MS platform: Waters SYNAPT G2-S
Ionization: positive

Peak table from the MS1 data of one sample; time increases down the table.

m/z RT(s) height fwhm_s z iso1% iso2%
505.967 483 5.8e3 47 3 138 -
678.941 483 5.6e3 29 - - -
139.988 483 5.5e3 163 - - -
747.460 483 3.7e3 26 - - -
613.366 483 3.3e3 38 - - -
711.422 483 3.2e3 12 - - -
670.427 483 3.1e3 24 - - -
700.951 483 2.8e3 38 - - -
599.025 483 2.7e3 43 3 77 -
615.380 486 4.3e4 12 2 65 -
454.281 486 3.7e4 26 2 50 -
637.392 486 3.5e4 21 2 61 -
476.294 486 3.2e4 26 2 48 -
659.405 486 2.0e4 17 2 75 -
539.989 486 9.4e3 25 3 85 -
634.915 486 8.4e3 16 2 66 -
656.928 486 6.1e3 26 - - -
626.402 486 5.0e3 21 - - -
648.923 486 4.6e3 16 2 77 -
758.567 486 4.0e3 142 - - -
584.349 486 4.0e3 24 - - -
100.957 486 3.3e3 125 - - -
432.926 486 3.2e3 24 - - -
571.354 490 6.5e4 16 2 58 -
593.366 490 5.1e4 16 2 60 -
495.965 490 1.8e4 21 3 80 -
481.290 490 1.7e4 25 3 70 -
732.453 490 1.5e4 21 2 85 -
841.546 490 1.4e4 21 - - -
510.640 490 1.3e4 21 3 73 -
568.876 490 1.3e4 25 - - -
579.343 490 1.1e4 12 - - -
525.314 490 9.9e3 30 3 79 -
754.969 490 8.6e3 17 - - -
603.363 490 7.1e3 34 3 74 -
560.364 490 7.0e3 21 - - -
554.664 490 6.5e3 42 3 108 -
776.480 490 6.1e3 26 2 75 -
740.445 490 4.7e3 26 - - -
505.315 495 8.6e4 14 2 48 -
527.328 495 7.1e4 17 2 55 -
549.339 495 6.7e4 35 2 52 -
666.414 495 5.9e4 14 2 74 -
688.428 495 3.4e4 21 2 71 -
710.441 495 2.1e4 17 2 71 -
544.663 495 1.8e4 17 3 80 -
663.937 495 1.6e4 17 2 70 -
466.614 495 1.6e4 21 3 78 -
535.316 495 1.5e4 17 - - -
559.338 495 1.5e4 17 3 82 -
685.949 495 9.6e3 26 - - -
574.345 495 9.3e3 38 - - -
696.417 495 7.6e3 16 2 52 -
588.687 495 7.5e3 42 3 81 -
674.905 495 7.3e3 21 - - -
707.962 495 6.8e3 21 - - -
677.437 495 6.6e3 21 2 70 -
699.447 495 4.4e3 21 - - -
813.494 495 3.3e3 21 - - -
564.665 495 3.0e3 25 - - -
600.375 499 1.0e5 12 2 62 -
622.388 499 9.3e4 17 2 65 -
644.401 499 7.3e4 17 2 64 -
461.289 499 6.5e4 12 - - -
515.312 499 2.7e4 21 3 78 -
608.366 499 2.6e4 12 - - -
761.472 499 2.5e4 39 2 80 -
619.910 499 2.2e4 25 2 74 -
529.988 499 2.1e4 21 3 84 -
641.924 499 2.0e4 25 - - -
589.384 499 1.5e4 25 - - -
783.487 499 1.5e4 26 2 79 -
491.289 499 1.3e4 17 - - -
611.394 499 1.3e4 30 - - -
633.409 499 1.1e4 21 - - -
608.036 499 1.0e4 25 - - -
655.419 499 9.1e3 42 - - -
622.711 499 7.6e3 34 3 92 -
728.469 499 6.7e3 25 - - -
520.640 499 5.8e3 34 - - -
637.721 499 5.3e3 34 - - -
747.955 499 4.6e3 34 - - -
598.688 499 2.9e3 34 - - -
556.349 504 1.3e5 14 2 58 -
578.362 504 1.0e5 22 2 57 -
695.435 504 8.0e4 14 2 67 -
717.448 504 4.6e4 22 2 75 -
564.341 504 4.0e4 14 - - -
739.461 504 3.3e4 17 2 73 -
471.287 504 3.0e4 14 - - -
485.962 504 2.6e4 21 3 83 -
564.010 504 2.4e4 22 - - -
692.957 504 2.3e4 14 - - -
500.637 504 2.3e4 21 3 94 -
456.611 504 2.2e4 22 - - -
549.669 504 2.2e4 39 3 50 -
681.411 504 2.1e4 17 1 39 28
578.685 504 1.7e4 30 3 94 -
684.442 504 1.5e4 26 - - -
567.368 504 1.2e4 21 - - -
834.522 504 1.1e4 34 - - -
593.695 504 9.5e3 25 - - -
259.170 504 8.3e3 53 - - -
715.971 504 5.4e3 21 - - -
671.409 504 5.3e3 39 - - -
569.674 504 4.5e3 42 - - -
494.323 507 3.0e5 18 - - -
651.409 507 1.4e5 18 2 64 -
512.323 507 1.2e5 13 2 52 -
534.336 507 1.2e5 26 2 60 -
673.422 507 8.8e4 21 2 71 -
768.483 507 3.7e4 16 2 84 -
519.984 507 3.6e4 13 - - -
648.931 507 3.5e4 26 2 71 -
534.659 507 3.5e4 21 3 83 -
790.495 507 2.5e4 21 2 89 -
640.927 507 2.2e4 26 - - -
640.416 507 2.1e4 26 - - -
612.707 507 1.6e4 21 3 96 -
662.431 507 1.4e4 22 - - -
812.506 507 1.3e4 26 2 94 -
627.383 507 1.1e4 26 3 103 -
788.017 507 8.9e3 26 - - -
642.392 507 8.7e3 39 - - -
653.408 507 8.0e3 47 - - -
657.405 507 7.7e3 60 - - -
798.485 507 6.7e3 22 - - -
656.732 507 6.0e3 42 - - -
829.513 507 5.3e3 34 - - -
274.176 507 3.7e3 34 - - -
777.521 507 3.5e3 16 - - -
607.383 512 1.5e5 16 2 60 -
629.396 512 1.2e5 16 2 63 -
724.456 512 8.6e4 13 2 74 -
746.469 512 5.0e4 21 2 81 -
604.905 512 4.0e4 25 - - -
490.634 512 3.0e4 13 3 75 -
721.977 512 2.9e4 13 2 81 -
568.682 512 2.5e4 39 3 89 -
596.389 512 2.3e4 25 - - -
583.358 512 2.1e4 16 3 88 -
744.491 512 1.6e4 25 - - -
598.033 512 1.4e4 34 3 100 -
754.458 512 1.2e4 25 - - -
735.477 512 1.0e4 21 - - -
638.384 512 9.8e3 18 1 64 -
594.358 512 9.1e3 21 - - -
646.732 512 8.5e3 25 3 105 -
661.408 512 8.2e3 43 - - -
741.460 512 7.0e3 52 - - -
785.486 512 5.8e3 60 - - -
727.443 512 5.3e3 42 - - -
659.752 512 4.5e3 25 - - -
281.184 512 4.4e3 44 - - -
303.197 512 3.6e3 39 - - -
208.137 512 3.5e3 25 - - -
252.163 512 3.5e3 34 - - -
569.343 516 3.4e5 21 - - -
563.357 516 1.6e5 21 2 58 -
585.370 516 1.5e5 26 1 23 -
680.430 516 1.3e5 18 2 71 -
702.443 516 9.5e4 21 2 71 -
677.951 516 4.0e4 26 2 71 -
797.503 516 3.9e4 16 2 79 -
539.332 516 3.6e4 18 3 83 -
560.879 516 3.3e4 26 - - -
554.007 516 3.1e4 21 3 93 -
699.965 516 3.0e4 26 2 81 -
475.958 516 2.7e4 26 - - -
819.517 516 2.4e4 35 - - -
669.438 516 2.3e4 30 - - -
617.381 516 2.1e4 21 3 71 -
841.527 516 1.7e4 39 - - -
691.451 516 1.6e4 35 - - -
711.437 516 1.3e4 16 - - -
632.055 516 1.3e4 26 3 104 -
145.123 516 8.9e3 69 - - -
817.039 516 8.6e3 16 - - -
799.500 516 8.1e3 69 - - -
189.149 516 5.5e3 57 - - -
828.007 516 4.9e3 25 - - -
237.158 516 4.6e3 44 - - -
230.150 516 3.8e3 34 - - -
763.499 516 3.8e3 48 - - -
235.154 516 3.5e3 48 - - -
520.339 520 4.5e6 21 - - -
542.321 520 5.1e5 18 - - -
636.404 520 1.3e5 13 2 64 -
658.417 520 1.3e5 16 2 66 -
753.477 520 6.7e4 18 2 77 -
775.490 520 5.0e4 21 2 82 -
104.107 520 3.8e4 16 - - -
633.926 520 3.8e4 18 2 72 -
750.999 520 2.4e4 30 2 85 -
524.656 520 2.4e4 25 3 83 -
625.412 520 2.3e4 13 - - -
773.012 520 1.9e4 25 2 87 -
602.704 520 1.4e4 21 3 83 -
795.525 520 1.1e4 26 - - -
664.424 520 7.3e3 27 - - -
666.079 520 6.1e3 25 - - -
784.486 520 6.0e3 42 - - -
601.052 520 5.9e3 30 - - -
609.380 520 4.6e3 39 - - -
614.391 525 1.7e5 26 2 63 -
709.451 525 1.1e5 14 - - -
519.327 525 1.1e5 27 - - -
731.464 525 8.1e4 21 2 75 -
573.354 525 3.2e4 35 3 76 -
728.986 525 3.0e4 26 - - -
826.526 525 2.8e4 21 2 81 -
509.981 525 2.6e4 13 3 70 -
603.400 525 2.3e4 18 - - -
588.029 525 1.7e4 27 3 98 -
636.727 525 1.5e4 26 - - -
848.538 525 1.5e4 14 2 87 -
623.379 525 1.3e4 26 - - -
755.478 525 9.7e3 87 - - -
651.735 525 9.5e3 39 - - -
846.061 525 6.9e3 18 - - -
203.164 525 6.9e3 61 - - -
700.433 525 5.5e3 34 - - -
249.170 525 4.2e3 69 - - -
310.205 525 3.9e3 39 - - -
184.074 529 2.7e5 18 - - -
592.378 529 1.6e5 14 - - -
687.438 529 1.3e5 21 1 33 -
782.498 529 5.9e4 25 2 79 -
685.460 529 3.4e4 25 - - -
780.020 529 1.8e4 18 2 105 -
607.711 529 1.7e4 21 - - -
802.034 529 1.5e4 25 - - -
240.100 529 1.4e4 30 - - -
159.138 529 1.2e4 55 - - -
696.426 529 1.1e4 18 - - -
824.548 529 1.0e4 25 - - -
579.354 529 1.0e4 21 - - -
697.433 529 8.0e3 61 - - -
191.128 529 6.8e3 78 - - -
685.426 529 5.7e3 21 - - -
131.107 529 4.8e3 64 - - -
288.192 529 4.3e3 44 - - -
266.179 529 3.6e3 38 - - -
643.412 534 1.6e5 14 2 72 -
665.425 534 1.2e5 18 2 71 -
738.471 534 8.4e4 14 - - -
760.485 534 6.1e4 14 2 77 -
640.933 534 4.9e4 14 2 72 -
662.946 534 3.7e4 27 - - -
758.006 534 2.3e4 27 2 86 -
641.401 534 1.5e4 23 - - -
652.400 534 1.4e4 23 - - -
749.493 534 1.4e4 21 - - -
576.373 534 9.9e3 27 - - -
761.988 534 9.6e3 27 - - -
670.749 534 6.8e3 21 - - -
147.102 534 6.3e3 78 - - -
103.076 534 4.5e3 61 - - -
496.339 538 3.8e6 14 1 26 -
621.398 538 1.1e5 21 - - -
478.328 538 9.3e4 21 - - -
716.458 538 8.4e4 21 2 80 -
104.107 538 3.9e4 18 - - -
811.518 538 3.7e4 16 2 76 -
713.980 538 3.5e4 27 2 75 -
618.920 538 3.4e4 27 - - -
736.494 538 2.6e4 18 - - -
833.533 538 2.3e4 27 - - -
705.467 538 1.7e4 13 - - -
809.038 538 1.5e4 34 2 91 -
629.887 538 1.4e4 21 - - -
627.058 538 1.1e4 21 3 85 -
831.556 538 9.0e3 27 - - -
800.520 538 8.0e3 25 - - -
544.336 543 1.7e5 16 1 27 -
672.432 543 1.3e5 13 2 71 -
577.372 543 1.2e5 13 - - -
599.385 543 9.5e4 16 2 63 -
694.445 543 9.3e4 16 2 65 -
767.491 543 5.8e4 18 2 81 -
669.954 543 4.6e4 13 2 71 -
789.506 543 4.2e4 16 2 84 -
691.967 543 3.4e4 25 2 88 -
597.374 543 2.0e4 21 3 88 -
681.418 543 1.7e4 16 - - -
612.048 543 1.3e4 25 3 96 -
660.745 543 1.0e4 25 3 98 -
675.420 543 9.0e3 21 3 71 -
798.492 543 7.0e3 16 - - -
690.433 543 6.5e3 21 - - -
644.753 543 5.8e3 25 - - -
205.144 543 4.6e3 69 - - -
650.419 546 1.2e5 21 - - -
555.359 546 8.8e4 13 - - -
745.479 546 7.0e4 18 1 44 -
647.940 546 4.1e4 27 2 71 -
742.998 546 2.6e4 35 2 99 -
840.540 546 2.4e4 13 1 52 -
765.014 546 2.3e4 18 2 102 -
631.396 546 1.4e4 18 3 85 -
659.409 546 1.2e4 21 - - -
646.406 546 1.2e4 21 - - -
666.410 546 1.1e4 34 - - -
769.492 546 9.6e3 21 - - -
838.060 546 9.3e3 25 2 112 -
625.388 546 9.1e3 39 - - -
708.453 546 8.4e3 52 - - -
678.439 546 7.5e3 22 - - -
629.740 546 6.9e3 25 - - -
634.412 546 4.2e3 34 - - -
628.406 550 1.0e5 16 - - -
723.466 550 7.2e4 16 - - -
701.453 550 6.9e4 13 - - -
625.928 550 3.3e4 25 - - -
796.513 550 3.0e4 21 1 53 -
720.987 550 2.8e4 25 - - -
818.525 550 2.7e4 13 - - -
709.440 550 1.9e4 21 - - -
725.471 550 9.7e3 39 - - -
683.432 555 1.3e6 27 - - -
771.485 555 6.4e5 18 1 40 9
766.529 555 1.6e5 18 - - -
815.511 555 1.4e5 18 1 44 12
729.465 555 1.1e5 18 1 31 14
685.438 555 9.7e4 18 - - -
749.502 555 7.3e4 18 - - -
679.439 555 5.7e4 21 2 72 -
706.480 555 2.7e4 30 - - -
775.000 555 2.6e4 14 - - -
676.961 555 2.5e4 30 - - -
750.495 555 1.7e4 35 - - -
744.552 555 4.7e3 34 - - -
595.381 559 1.7e6 18 1 30 -
639.406 559 6.6e5 14 1 33 -
463.302 559 5.3e5 13 1 23 -
655.380 559 2.2e5 14 - - -
634.451 559 1.6e5 14 - - -
662.481 559 1.2e5 14 - - -
752.485 559 3.1e4 18 - - -
133.086 559 2.0e4 27 - - -
764.521 559 1.7e4 43 1 40 -
847.546 559 1.4e4 48 - - -
177.112 559 1.3e4 27 - - -
750.008 559 1.1e4 27 - - -
665.915 559 7.1e3 22 - - -
782.568 564 4.7e5 52 1 45 -
786.599 564 7.5e4 52 1 47 -
808.582 564 6.7e4 60 1 48 25
708.460 564 4.2e4 18 - - -
785.500 564 3.0e4 30 - - -
803.518 564 2.5e4 27 - - -
825.534 564 1.6e4 18 - - -
395.367 564 1.4e4 18 - - -
801.542 564 1.1e4 35 - - -
812.508 564 1.1e4 30 - - -
811.508 564 1.0e4 30 - - -
681.436 564 7.3e3 30 - - -
762.591 564 6.3e3 78 - - -
696.454 564 5.0e3 35 - - -
756.551 564 4.8e3 48 - - -
609.396 568 1.1e5 13 - - -
697.449 568 7.5e4 27 1 41 16
686.447 568 4.1e4 18 - - -
741.472 568 3.5e4 18 1 63 30
713.424 568 2.8e4 18 - - -
781.507 568 2.6e4 22 - - -
759.494 568 2.6e4 16 1 44 31
716.448 568 1.4e4 21 - - -
695.435 568 1.4e4 13 - - -
737.470 568 1.3e4 30 - - -
787.508 568 1.2e4 30 - - -
799.511 568 1.2e4 63 - - -
689.437 568 1.1e4 21 - - -
733.464 568 1.1e4 39 1 66 -
704.448 568 9.1e3 39 - - -
714.460 568 7.3e3 27 - - -
748.468 568 6.4e3 52 - - -
842.561 568 6.2e3 39 - - -
814.537 568 6.0e3 47 1 80 -
785.650 568 4.4e3 25 - - -
734.568 568 3.6e3 39 - - -
524.370 573 4.7e6 16 1 30 -
546.352 573 5.9e5 16 - - -
184.074 573 4.2e4 16 - - -
664.434 573 2.2e4 13 - - -
813.683 573 1.7e4 57 1 64 -
832.540 573 1.4e4 18 2 77 -
785.510 573 1.2e4 39 - - -
787.667 573 1.2e4 64 1 54 -
815.697 573 1.2e4 48 - - -
829.537 573 8.5e3 26 - - -
808.510 573 8.5e3 43 1 53 -
780.507 573 7.9e3 34 - - -
809.528 573 7.7e3 30 2 60 -
831.527 573 7.4e3 39 - - -
805.503 573 6.8e3 39 - - -
693.440 573 5.9e3 44 - - -
818.026 573 4.4e3 34 - - -
788.611 577 2.4e4 52 1 39 -
715.968 577 1.6e4 21 - - -
